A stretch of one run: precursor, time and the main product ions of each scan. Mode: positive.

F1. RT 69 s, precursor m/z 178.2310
Ion m/z, int
120.080, 7
158.953, 100
159.955, 19
160.927, 4
175.928, 3

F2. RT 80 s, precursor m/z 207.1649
Ion m/z, int
108.990, 9
146.147, 16
149.021, 11
160.086, 11
163.083, 9
164.115, 14
165.053, 13
177.011, 51
178.206, 9
186.953, 27
187.866, 10
188.145, 18
189.083, 100
190.136, 13

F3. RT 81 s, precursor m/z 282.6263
Ion m/z, int
147.161, 20
149.167, 23
163.144, 14
165.143, 13
177.191, 20
201.090, 20
226.064, 26
229.086, 15
237.039, 11
247.152, 97
248.193, 20
263.203, 19
265.190, 100
266.229, 14

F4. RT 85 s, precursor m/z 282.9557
Ion m/z, int
135.148, 21
147.096, 18
149.163, 18
177.120, 12
191.198, 11
201.073, 20
226.116, 31
229.068, 29
237.018, 11
245.172, 12
247.194, 100
248.144, 15
263.149, 19
265.231, 83

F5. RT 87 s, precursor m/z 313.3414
Ion m/z, int
103.084, 45
137.131, 43
151.200, 37
200.240, 41
202.116, 39
237.218, 63
257.226, 100
280.178, 39
283.907, 46
285.954, 37
294.995, 53
295.867, 51
297.133, 61
304.711, 47

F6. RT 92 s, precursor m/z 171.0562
Ion m/z, int
109.114, 48
126.959, 7
130.959, 27
146.022, 23
146.897, 25
151.176, 100
152.896, 11
161.959, 65
168.866, 28

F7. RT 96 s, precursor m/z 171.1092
Ion m/z, int
109.114, 25
130.944, 84
131.162, 4
133.028, 73
138.990, 45
143.022, 92
146.949, 4
151.013, 100
151.164, 56
152.164, 6
154.053, 89

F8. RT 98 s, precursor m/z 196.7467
Ion m/z, int
118.101, 100
136.143, 10
148.927, 15
160.989, 21
166.990, 73
177.043, 44
179.174, 8
195.020, 20

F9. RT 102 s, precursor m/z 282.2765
Ion m/z, int
125.157, 10
135.088, 15
147.142, 10
149.126, 16
163.155, 15
177.217, 11
191.190, 8
245.177, 9
247.265, 100
263.104, 22
263.274, 9
264.195, 10
265.219, 54
266.157, 12

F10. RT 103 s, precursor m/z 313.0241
Ion m/z, int
123.064, 62
135.134, 56
157.123, 40
163.153, 55
172.201, 88
195.021, 57
198.084, 44
237.223, 56
257.240, 67
260.960, 48
275.200, 52
294.105, 48
295.103, 100
296.119, 60

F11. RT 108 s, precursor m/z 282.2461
Ion m/z, int
121.162, 12
128.104, 10
135.144, 17
153.109, 10
163.091, 16
165.133, 10
177.156, 18
226.050, 24
245.255, 15
247.254, 100
248.175, 12
263.218, 29
264.239, 12
265.200, 70

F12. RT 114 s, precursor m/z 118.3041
Ion m/z, int
100.084, 100
107.926, 88

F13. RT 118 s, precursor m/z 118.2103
Ion m/z, int
100.020, 100

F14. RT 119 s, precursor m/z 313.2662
Ion m/z, int
123.113, 17
149.138, 22
151.137, 28
161.095, 16
172.176, 23
173.191, 24
177.131, 27
191.126, 37
276.230, 26
294.105, 40
295.131, 100
295.326, 18
296.223, 27
297.162, 43

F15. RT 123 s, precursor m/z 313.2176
Ion m/z, int
109.131, 17
161.158, 30
173.174, 11
179.133, 24
191.091, 18
235.037, 18
237.176, 10
249.022, 11
257.191, 18
277.140, 15
278.196, 15
293.117, 10
295.145, 100
296.108, 21

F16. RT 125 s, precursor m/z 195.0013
Ion m/z, int
117.103, 72
125.052, 9
133.115, 11
137.055, 44
149.116, 58
154.932, 16
165.081, 98
174.947, 32
175.088, 27
175.926, 47
176.108, 100
177.022, 40
193.115, 25

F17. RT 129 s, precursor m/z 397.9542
Ion m/z, int
213.147, 16
253.108, 20
270.145, 15
271.161, 19
282.251, 100
310.108, 18
327.287, 32
337.327, 18
355.831, 17
363.058, 23
363.291, 41
365.205, 25
379.274, 48
381.281, 18

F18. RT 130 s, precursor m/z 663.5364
Ion m/z, int
495.195, 20
495.456, 5
496.286, 11
551.254, 100
552.247, 25
607.299, 98
608.360, 16
609.254, 8
612.096, 4
616.817, 6
618.046, 6
619.372, 5
643.778, 6
645.591, 5

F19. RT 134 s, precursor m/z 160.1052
Ion m/z, int
115.049, 7
140.017, 4
141.921, 100
143.126, 5
148.924, 5
149.928, 8

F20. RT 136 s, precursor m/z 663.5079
Ion m/z, int
495.257, 24
496.279, 24
551.269, 77
552.316, 38
606.985, 5
607.333, 100
608.374, 35
615.825, 6
636.627, 6
643.149, 6
643.645, 7
644.542, 6
645.902, 9
658.124, 6

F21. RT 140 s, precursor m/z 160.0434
Ion m/z, int
115.025, 12
123.039, 6
125.022, 5
137.959, 4
139.898, 29
140.997, 12
141.959, 100

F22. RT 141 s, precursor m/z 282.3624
Ion m/z, int
123.114, 9
135.138, 18
151.170, 12
153.125, 9
163.117, 8
177.130, 15
191.134, 21
226.107, 34
237.011, 12
245.200, 22
247.205, 100
248.169, 14
263.169, 30
265.191, 86

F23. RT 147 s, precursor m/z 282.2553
Ion m/z, int
109.139, 15
137.176, 17
149.135, 26
163.140, 13
177.125, 14
191.146, 12
226.078, 19
227.051, 11
245.213, 18
247.229, 100
263.158, 38
264.084, 12
265.215, 83
266.172, 18

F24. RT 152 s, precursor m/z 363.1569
Ion m/z, int
151.046, 56
265.991, 38
299.091, 87
302.998, 74
304.142, 53
319.157, 99
325.022, 50
343.215, 100
343.953, 45
344.958, 82
345.156, 69
346.705, 38
348.990, 57
353.366, 35

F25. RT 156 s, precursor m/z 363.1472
Ion m/z, int
195.031, 19
250.067, 31
275.166, 31
285.036, 38
299.070, 21
303.100, 50
305.178, 25
318.212, 18
335.991, 31
336.782, 18
343.920, 39
345.157, 100
346.967, 26
360.813, 36

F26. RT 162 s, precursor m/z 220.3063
Ion m/z, int
118.926, 8
131.053, 8
159.137, 11
161.055, 54
172.085, 7
173.147, 7
174.105, 12
177.022, 8
183.067, 16
191.158, 15
200.208, 13
201.046, 46
202.068, 100
203.068, 9

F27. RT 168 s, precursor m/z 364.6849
Ion m/z, int
177.004, 25
195.055, 30
251.047, 29
289.032, 27
303.042, 56
319.146, 100
319.909, 22
333.928, 29
340.986, 32
345.143, 46
346.360, 27
346.656, 25
347.109, 74
355.115, 24

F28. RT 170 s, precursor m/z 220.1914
Ion m/z, int
125.023, 9
138.116, 14
158.997, 19
159.126, 12
161.149, 100
176.083, 10
178.109, 10
183.156, 9
192.221, 14
200.041, 17
201.028, 91
201.164, 11
202.151, 77
203.846, 10

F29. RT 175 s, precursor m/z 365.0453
Ion m/z, int
193.116, 17
303.962, 20
320.947, 19
324.151, 20
335.997, 17
344.982, 24
345.772, 23
346.085, 26
347.079, 100
347.237, 18
347.989, 21
348.337, 33
349.120, 30
351.246, 17

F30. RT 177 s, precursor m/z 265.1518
Ion m/z, int
107.077, 39
135.127, 12
159.179, 14
161.187, 16
189.052, 15
201.095, 24
217.057, 18
219.137, 14
227.079, 11
229.123, 18
234.968, 24
236.163, 16
245.088, 100
247.137, 87

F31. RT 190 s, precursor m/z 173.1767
Ion m/z, int
114.990, 41
125.152, 65
140.892, 10
153.144, 100
154.897, 39
171.111, 16

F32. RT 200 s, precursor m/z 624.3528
Ion m/z, int
433.950, 100
435.093, 36
515.025, 34
524.803, 33
536.996, 34
538.367, 32
577.328, 30
578.827, 67
579.859, 33
587.033, 70
587.730, 43
588.160, 38
604.758, 63
607.272, 62

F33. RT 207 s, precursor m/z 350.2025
Ion m/z, int
106.100, 44
114.061, 16
159.996, 100
161.080, 15
174.057, 49
175.103, 9
191.047, 19
192.051, 35
226.959, 7
322.072, 14
330.158, 8
331.180, 24
333.093, 21
333.316, 17

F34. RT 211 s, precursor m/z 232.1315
Ion m/z, int
115.026, 7
128.082, 5
171.129, 4
173.099, 7
184.152, 7
187.079, 3
190.094, 83
195.967, 3
200.994, 13
202.096, 3
203.168, 6
212.064, 3
213.058, 100
214.043, 36

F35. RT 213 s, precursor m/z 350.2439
Ion m/z, int
106.076, 28
114.051, 11
160.020, 100
174.034, 37
190.980, 11
192.017, 18
193.025, 5
262.017, 6
302.975, 7
314.970, 6
322.118, 12
331.118, 12
332.797, 7
333.168, 28

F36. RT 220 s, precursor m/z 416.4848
Ion m/z, int
121.109, 25
213.106, 12
215.113, 10
243.118, 17
261.100, 27
279.136, 12
303.131, 9
321.084, 59
339.122, 20
380.080, 23
380.466, 18
381.076, 100
382.087, 14
399.018, 26

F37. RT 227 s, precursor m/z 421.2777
Ion m/z, int
211.189, 7
331.202, 8
358.057, 5
360.196, 5
361.061, 100
362.122, 24
363.100, 7
378.017, 7
402.094, 12
402.730, 5
403.090, 15
404.065, 11
405.076, 8
405.284, 5

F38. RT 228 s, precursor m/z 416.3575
Ion m/z, int
121.104, 26
215.068, 20
261.015, 32
321.087, 74
339.099, 28
360.058, 30
373.078, 19
380.127, 17
380.434, 17
380.673, 26
381.079, 100
397.216, 16
398.681, 17
399.104, 33

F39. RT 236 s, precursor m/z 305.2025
Ion m/z, int
135.048, 10
139.128, 9
171.091, 8
181.131, 7
199.110, 12
203.077, 9
227.082, 18
245.100, 19
269.154, 8
275.081, 100
276.050, 8
285.097, 31
286.100, 14
287.136, 24

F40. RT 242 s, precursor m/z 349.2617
Ion m/z, int
219.116, 32
226.115, 21
251.959, 21
258.991, 28
277.961, 26
282.897, 30
287.131, 21
303.126, 33
322.067, 20
329.178, 32
330.254, 32
331.136, 45
332.038, 100
333.180, 21

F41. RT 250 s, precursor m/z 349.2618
Ion m/z, int
164.079, 11
233.085, 10
237.964, 9
245.078, 8
259.053, 15
289.062, 42
290.029, 16
303.090, 15
305.088, 11
313.162, 9
329.091, 100
330.071, 55
331.115, 47
332.124, 20

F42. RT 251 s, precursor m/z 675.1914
Ion m/z, int
349.107, 100
405.029, 60
405.987, 36
616.012, 33
628.942, 26
637.631, 30
638.085, 39
639.034, 29
639.975, 29
656.043, 68
656.334, 42
656.940, 37
657.291, 28
658.145, 59

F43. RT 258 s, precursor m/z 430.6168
Ion m/z, int
179.074, 20
181.035, 22
193.117, 36
219.090, 22
234.053, 71
249.198, 27
251.205, 22
267.146, 100
368.289, 34
394.328, 27
398.321, 93
412.231, 81
413.241, 38
414.080, 23

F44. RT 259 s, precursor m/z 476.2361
Ion m/z, int
387.089, 6
423.115, 14
430.018, 7
433.010, 11
433.901, 7
440.094, 10
441.088, 22
443.233, 6
456.088, 6
456.274, 9
457.084, 35
458.151, 22
459.217, 100
460.228, 24

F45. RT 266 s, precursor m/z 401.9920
Ion m/z, int
185.119, 18
197.071, 18
199.062, 14
215.089, 23
227.101, 21
245.084, 54
305.099, 81
307.088, 26
325.117, 100
326.119, 20
365.076, 47
366.079, 13
367.136, 19
385.093, 92

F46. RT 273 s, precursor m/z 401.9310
Ion m/z, int
215.128, 9
229.104, 7
245.086, 17
305.129, 17
307.096, 28
325.127, 100
326.132, 20
365.079, 8
367.080, 21
382.168, 9
383.115, 8
384.166, 11
385.096, 73
386.080, 13

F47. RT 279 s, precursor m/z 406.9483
Ion m/z, int
293.169, 14
318.084, 16
318.995, 14
339.064, 15
345.097, 100
346.049, 26
347.088, 76
357.116, 17
369.077, 37
370.142, 28
371.060, 14
387.117, 73
388.080, 41
389.077, 48

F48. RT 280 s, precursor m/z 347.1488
Ion m/z, int
210.110, 15
245.049, 19
259.062, 14
277.062, 17
285.085, 13
286.046, 13
287.013, 26
303.216, 14
310.103, 32
311.090, 15
327.103, 100
328.116, 75
329.110, 72
330.079, 34

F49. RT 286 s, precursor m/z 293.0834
Ion m/z, int
123.079, 6
149.089, 11
161.078, 13
163.086, 9
175.058, 17
201.072, 17
203.077, 8
209.104, 3
215.081, 15
255.134, 27
257.123, 100
273.082, 26
274.151, 6
275.120, 57

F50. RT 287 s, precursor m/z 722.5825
Ion m/z, int
396.288, 11
414.352, 50
415.258, 9
474.042, 8
576.356, 100
577.252, 30
577.477, 10
677.068, 8
685.206, 8
687.113, 9
703.097, 17
705.163, 8
706.185, 10
720.405, 19

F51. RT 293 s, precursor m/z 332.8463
Ion m/z, int
111.093, 100
164.989, 13
177.080, 8
243.036, 42
265.076, 35
268.011, 9
269.007, 7
273.081, 8
297.067, 54
298.024, 14
313.079, 12
314.168, 13
315.085, 90
315.958, 9

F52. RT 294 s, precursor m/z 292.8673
Ion m/z, int
175.093, 5
177.085, 18
189.099, 21
201.082, 14
215.073, 20
229.105, 9
231.108, 6
233.096, 29
247.111, 10
255.105, 24
257.120, 35
273.103, 100
274.086, 16
275.118, 29

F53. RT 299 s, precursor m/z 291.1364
Ion m/z, int
213.099, 6
215.092, 15
227.078, 4
229.076, 6
231.133, 9
233.046, 4
255.116, 100
256.118, 5
271.089, 23
272.088, 4
273.126, 26

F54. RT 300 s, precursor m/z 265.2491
Ion m/z, int
107.125, 100
123.063, 7
141.072, 6
145.092, 5
157.134, 5
159.057, 5
163.124, 4
173.087, 7
175.104, 9
187.195, 6
201.092, 9
217.101, 8
229.097, 14
247.068, 33

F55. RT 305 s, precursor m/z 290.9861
Ion m/z, int
177.106, 10
179.050, 11
189.072, 8
203.107, 6
204.983, 8
213.092, 14
215.044, 12
229.082, 21
231.079, 21
253.074, 12
255.107, 91
271.098, 100
272.080, 13
273.083, 62

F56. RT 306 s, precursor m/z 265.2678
Ion m/z, int
107.131, 30
123.077, 6
159.062, 5
173.158, 7
187.064, 8
189.171, 5
201.047, 16
217.116, 10
229.103, 76
230.057, 5
245.059, 16
246.082, 21
247.091, 100
248.094, 7

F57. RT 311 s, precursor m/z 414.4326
Ion m/z, int
126.128, 10
171.084, 12
253.143, 10
342.231, 9
343.312, 50
344.376, 9
377.122, 8
394.199, 10
395.130, 28
396.297, 91
397.251, 37
398.296, 41
399.286, 39
412.289, 100

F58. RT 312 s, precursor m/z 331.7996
Ion m/z, int
203.069, 24
219.006, 19
229.076, 19
243.031, 27
246.956, 22
265.047, 29
271.112, 16
273.063, 44
279.163, 15
295.034, 17
297.104, 44
312.061, 18
313.075, 71
315.088, 100

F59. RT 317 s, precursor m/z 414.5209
Ion m/z, int
159.137, 23
251.219, 18
253.179, 30
334.979, 17
343.265, 45
355.090, 32
361.192, 26
378.104, 19
379.101, 52
395.169, 61
396.257, 95
397.144, 100
398.120, 34
399.217, 35

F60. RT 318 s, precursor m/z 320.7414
Ion m/z, int
189.005, 4
207.042, 16
231.059, 5
257.102, 9
277.127, 9
283.097, 58
284.059, 10
285.113, 15
301.094, 69
302.099, 14
303.117, 100
304.069, 8

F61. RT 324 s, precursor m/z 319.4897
Ion m/z, int
187.100, 4
205.076, 4
217.086, 9
231.065, 17
232.075, 4
249.064, 5
255.201, 5
257.170, 8
265.094, 11
267.057, 8
283.120, 81
284.114, 17
301.109, 100
302.105, 19

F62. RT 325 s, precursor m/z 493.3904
Ion m/z, int
327.045, 18
328.076, 9
343.142, 11
389.053, 5
407.081, 25
421.128, 8
431.094, 6
439.082, 8
457.113, 84
458.128, 26
459.111, 4
475.129, 100
476.120, 18
477.025, 4

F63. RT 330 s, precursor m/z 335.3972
Ion m/z, int
165.011, 18
187.076, 29
203.044, 17
216.997, 10
231.037, 100
249.062, 36
257.039, 11
267.045, 44
273.110, 15
275.050, 14
281.093, 14
299.084, 35
300.050, 9
317.098, 44

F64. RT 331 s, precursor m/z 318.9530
Ion m/z, int
231.032, 20
235.104, 6
248.990, 9
255.131, 7
257.151, 7
259.135, 7
267.091, 12
273.110, 6
281.070, 6
283.119, 60
284.122, 9
299.100, 27
301.115, 100
302.116, 13

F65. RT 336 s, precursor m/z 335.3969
Ion m/z, int
165.041, 18
187.053, 20
205.018, 13
231.024, 66
249.055, 18
257.114, 12
267.031, 24
273.088, 23
275.077, 12
281.076, 22
299.106, 50
316.081, 60
317.086, 100
318.066, 14

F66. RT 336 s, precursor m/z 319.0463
Ion m/z, int
205.104, 6
217.059, 5
231.042, 19
249.052, 9
255.083, 7
257.119, 6
265.082, 8
267.056, 14
281.078, 5
283.095, 63
284.114, 7
299.096, 28
301.116, 100
302.138, 11

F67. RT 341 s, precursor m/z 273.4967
Ion m/z, int
189.096, 23
199.075, 5
201.067, 4
203.097, 6
213.075, 15
215.065, 15
217.091, 11
229.141, 20
231.072, 39
232.054, 4
237.110, 4
245.111, 11
255.111, 100
256.108, 14

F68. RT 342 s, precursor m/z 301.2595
Ion m/z, int
177.046, 5
189.048, 8
217.067, 4
227.033, 7
231.114, 8
241.023, 4
245.068, 6
255.077, 9
257.101, 8
259.102, 13
265.106, 20
281.092, 5
283.117, 100
284.076, 5

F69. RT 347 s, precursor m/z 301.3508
Ion m/z, int
177.025, 3
187.038, 8
189.048, 3
215.063, 7
217.064, 17
227.054, 4
231.018, 4
245.046, 4
255.104, 12
257.098, 5
265.116, 15
266.111, 4
283.099, 100
284.145, 14

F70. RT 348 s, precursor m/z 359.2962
Ion m/z, int
231.053, 5
254.040, 5
295.032, 4
297.111, 11
312.081, 8
313.119, 29
315.143, 61
316.089, 9
323.061, 9
329.022, 4
330.952, 4
340.204, 14
341.109, 100
342.134, 24

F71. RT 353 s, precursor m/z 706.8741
Ion m/z, int
380.237, 5
398.346, 37
399.366, 11
560.350, 100
561.362, 33
562.316, 8

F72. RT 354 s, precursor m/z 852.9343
Ion m/z, int
398.341, 22
399.285, 6
706.412, 100
707.391, 42
708.443, 11

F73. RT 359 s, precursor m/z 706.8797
Ion m/z, int
380.317, 7
398.345, 38
399.292, 13
560.355, 100
561.342, 41
562.346, 7
704.391, 4

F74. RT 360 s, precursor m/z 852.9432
Ion m/z, int
380.318, 3
398.357, 23
399.363, 9
706.424, 100
707.436, 42
708.407, 12

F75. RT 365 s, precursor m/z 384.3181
Ion m/z, int
199.124, 12
201.191, 16
211.162, 8
229.139, 25
230.122, 6
247.094, 45
248.143, 8
289.106, 23
306.713, 9
307.120, 86
308.061, 15
349.120, 100
350.075, 16
367.120, 10

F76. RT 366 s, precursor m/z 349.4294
Ion m/z, int
173.126, 10
175.111, 20
183.122, 11
199.077, 34
201.092, 30
211.144, 11
219.104, 6
229.123, 44
247.100, 92
248.127, 16
289.078, 100
290.113, 9
307.099, 63
308.122, 11

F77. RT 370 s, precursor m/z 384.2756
Ion m/z, int
157.180, 7
199.080, 7
201.128, 18
211.124, 6
217.118, 5
229.149, 20
247.141, 38
248.104, 4
289.122, 23
307.102, 100
308.095, 11
349.110, 98
350.132, 16
367.198, 7

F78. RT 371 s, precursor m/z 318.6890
Ion m/z, int
243.085, 4
245.067, 4
255.120, 6
257.151, 3
265.110, 3
281.132, 12
282.119, 3
283.155, 16
299.106, 100
300.112, 19
301.109, 18

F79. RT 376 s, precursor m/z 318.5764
Ion m/z, int
205.039, 4
217.083, 7
231.071, 18
235.005, 4
245.011, 4
249.050, 7
255.129, 5
257.107, 11
265.090, 9
267.052, 10
283.114, 71
299.099, 39
300.132, 9
301.097, 100

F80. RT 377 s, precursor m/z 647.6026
Ion m/z, int
500.316, 13
557.309, 36
558.332, 6
575.184, 7
585.300, 19
586.244, 7
601.358, 38
603.299, 100
604.295, 31
611.142, 12
619.382, 16
629.268, 90
630.302, 34
631.320, 13

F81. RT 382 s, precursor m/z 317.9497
Ion m/z, int
187.086, 3
217.077, 4
231.063, 5
245.050, 5
255.091, 7
257.207, 4
265.134, 4
267.036, 4
281.112, 10
283.119, 23
299.127, 100
300.101, 17
301.094, 35

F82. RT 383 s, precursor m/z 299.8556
Ion m/z, int
215.034, 6
217.069, 6
219.053, 8
225.033, 3
227.068, 8
231.062, 4
243.077, 22
244.113, 4
253.133, 16
255.098, 13
263.134, 7
281.093, 100
282.082, 18
283.117, 21

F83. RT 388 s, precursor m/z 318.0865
Ion m/z, int
125.159, 8
193.004, 9
205.011, 23
217.061, 9
231.048, 15
247.028, 8
255.079, 10
257.079, 7
265.071, 19
267.052, 7
283.106, 97
299.083, 56
300.110, 12
301.122, 100

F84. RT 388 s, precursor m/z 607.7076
Ion m/z, int
393.217, 4
476.278, 17
477.296, 4
571.303, 4
589.296, 100
590.249, 36
591.287, 6

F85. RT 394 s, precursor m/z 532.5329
Ion m/z, int
242.159, 13
243.131, 14
279.098, 15
378.197, 14
379.268, 14
414.273, 18
415.259, 48
416.287, 14
478.280, 33
479.208, 15
496.234, 48
497.399, 13
514.273, 100
515.230, 13

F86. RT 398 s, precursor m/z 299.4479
Ion m/z, int
187.074, 15
217.074, 7
229.059, 7
231.035, 33
232.118, 4
239.046, 8
241.107, 7
243.063, 4
253.115, 10
255.096, 4
257.079, 12
263.102, 16
281.080, 100
282.108, 15

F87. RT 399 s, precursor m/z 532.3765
Ion m/z, int
273.093, 29
299.081, 29
317.136, 26
335.090, 27
363.033, 26
364.010, 52
378.248, 36
396.293, 38
414.272, 38
415.268, 59
496.329, 65
513.152, 30
514.322, 100
515.215, 25

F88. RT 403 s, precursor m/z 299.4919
Ion m/z, int
187.069, 16
189.092, 4
217.105, 5
229.082, 5
231.074, 31
239.096, 10
241.075, 9
253.074, 7
255.085, 4
257.069, 12
263.065, 15
264.130, 5
281.081, 100
282.071, 14

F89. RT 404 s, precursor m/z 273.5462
Ion m/z, int
165.038, 47
165.972, 4
193.048, 3
203.022, 3
227.033, 10
229.114, 23
231.059, 3
237.112, 7
255.058, 100
256.077, 15

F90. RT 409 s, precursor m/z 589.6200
Ion m/z, int
181.124, 12
209.090, 33
210.165, 4
268.145, 16
294.104, 11
322.157, 95
323.129, 16
381.186, 19
382.267, 5
393.200, 100
394.208, 18
459.284, 4
476.378, 5
571.281, 5

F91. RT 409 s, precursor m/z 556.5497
Ion m/z, int
242.123, 30
325.232, 17
360.225, 15
379.274, 14
396.284, 19
398.202, 18
414.218, 48
442.327, 16
452.299, 13
460.277, 29
478.334, 100
496.293, 81
497.303, 17
538.243, 48

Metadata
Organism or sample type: Fungi
MS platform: amaZon X
Preparation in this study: Crude extracts of fungal strains in pure culture analysed by UPLC-ESI-MS/MS on an amaZon X ion trap.
Setting: root endosphere isolate
Material: crude extract of pure fungal culture
Method: UPLC-ESI-MS/MS, amaZon X
Study: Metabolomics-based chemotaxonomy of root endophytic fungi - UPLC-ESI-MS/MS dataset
